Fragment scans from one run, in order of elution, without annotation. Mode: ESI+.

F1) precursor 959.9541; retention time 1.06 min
strong (>30%): 959.9673
medium (5-30%): 852.3494 847.1569 848.2173 235.0976 809.4685 859.8849 895.5268 101.0068 676.7010 273.1469 405.3427 842.0957 688.0295 764.7468 785.7768 918.0612 350.1975 386.3371 822.6426 957.9877

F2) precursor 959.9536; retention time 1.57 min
strong (>30%): 959.9666
medium (5-30%): 957.9921 158.0300 681.8574 301.1723 624.4099 524.8022 245.0580 768.4504 915.3801 729.8849 895.5869 791.2654 684.9792 840.4971

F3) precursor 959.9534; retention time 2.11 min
strong (>30%): 365.2807 825.9619 302.1885 859.7916 413.9186 772.9033 692.1810 698.7733 751.4691 826.0706 843.3495 107.9657 862.4841 401.1344 726.7156 723.3554 802.6032 894.8957 767.1871 881.2188 957.9996

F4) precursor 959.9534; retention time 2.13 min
strong (>30%): 959.9649
medium (5-30%): 615.9393 658.0633 588.7964 271.0491 940.9736 779.7021 879.2762 879.7249 851.9431

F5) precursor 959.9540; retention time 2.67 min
strong (>30%): 959.9649
medium (5-30%): 356.3963 750.4819 730.0835 906.2917 829.7872 875.2144 132.9887 419.0811 957.9728 399.1437 505.1872 765.3635 790.7612 879.6419 893.1401 904.4471 949.3622 353.1835 883.1990 901.1760 644.0067 828.8939 844.6158 946.3169

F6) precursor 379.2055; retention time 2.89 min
strong (>30%): 331.1888 363.2151 379.2079
medium (5-30%): 205.1204 364.2204 169.0859 135.1248 332.1982 314.1851 145.1003 377.1671 313.1797 135.1086 299.1666 223.0927 123.0802 206.1275 271.1688 281.1532 233.1485 147.1163 273.1401 97.0615 178.0547 179.0706 215.1485 188.0794 245.1480

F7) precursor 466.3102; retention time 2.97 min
strong (>30%): 412.2835 430.2977 413.2910
medium (5-30%): 213.1639 448.3029 337.2540 209.1309 338.2551 199.1454 431.2928 198.1170 225.1634 195.1179 171.1177 211.1490 295.2331 157.1020 319.2440 268.1307 466.3102 202.1668 205.1092 294.1637 185.1328 158.0808 223.1474 254.1985 185.0906

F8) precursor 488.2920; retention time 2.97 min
strong (>30%): 488.2972
medium (5-30%): 215.0697 210.0960 241.0983 391.1164 144.0163 325.1851 347.1536 485.2834 343.1529 410.0846 486.1958 353.0113 405.1847 152.0527 382.1897 471.2943 486.2880 463.1720 223.0642 296.1537 326.2339 111.0417 326.0686 403.1616 413.2637 418.1891 471.2511

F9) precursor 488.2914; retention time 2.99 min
strong (>30%): 488.2964
medium (5-30%): 413.2610 319.0982 486.1801 345.1949 349.1740 412.0135 470.2869 187.0791 217.0826 204.0617 486.2748 290.7466 201.0930 471.2837 133.1058 174.0225 176.1187 267.1605 346.1977 134.0927 207.1352 312.0730 320.6823 358.9557 419.2271 485.1696 410.0727

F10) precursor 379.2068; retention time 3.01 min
strong (>30%): 329.1747 361.1995 175.1118 363.2224
medium (5-30%): 330.1767 168.0775 377.2249 331.1886 362.2068 347.1834 157.0991 147.1150 155.0680 135.1190 125.0568 154.0595 187.0749 379.2111 157.0631 133.1031 162.0987 168.1033 223.0916 153.0589 199.1194 255.2182 330.6743 225.1230

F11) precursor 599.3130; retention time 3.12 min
strong (>30%): 599.3214
medium (5-30%): 283.1409 368.2268 153.1038 519.4947 597.3317 582.3235 197.1193 278.1265 101.1109 323.2108 397.2271 538.2000 252.0623 326.1910 340.2650 219.0430 262.1807 584.2270 597.2811 191.1160 255.1484 309.2002 554.2333 142.0883 266.1172 352.0511 354.1942

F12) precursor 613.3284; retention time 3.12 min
strong (>30%): 613.3323
medium (5-30%): 410.2392 167.1192 156.0874 562.3265 567.8335 266.1114 595.3293 314.7863 486.7712 216.1102 457.1653 484.2890 226.0847 306.2222 348.1410 493.0840 611.3541 326.1766 554.8614 137.0963 325.1447 100.1087 244.9457 221.1246 249.0778 249.1628 497.2205

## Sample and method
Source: Cyanobacteria
Instrument: maXis
Preparation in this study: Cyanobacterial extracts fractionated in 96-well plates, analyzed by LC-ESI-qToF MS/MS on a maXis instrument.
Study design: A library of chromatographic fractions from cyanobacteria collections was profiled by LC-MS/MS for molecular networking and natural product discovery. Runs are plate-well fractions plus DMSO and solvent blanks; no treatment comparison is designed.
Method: LC-ESI-qToF MS/MS, maXis
Title: Cyanobacteria
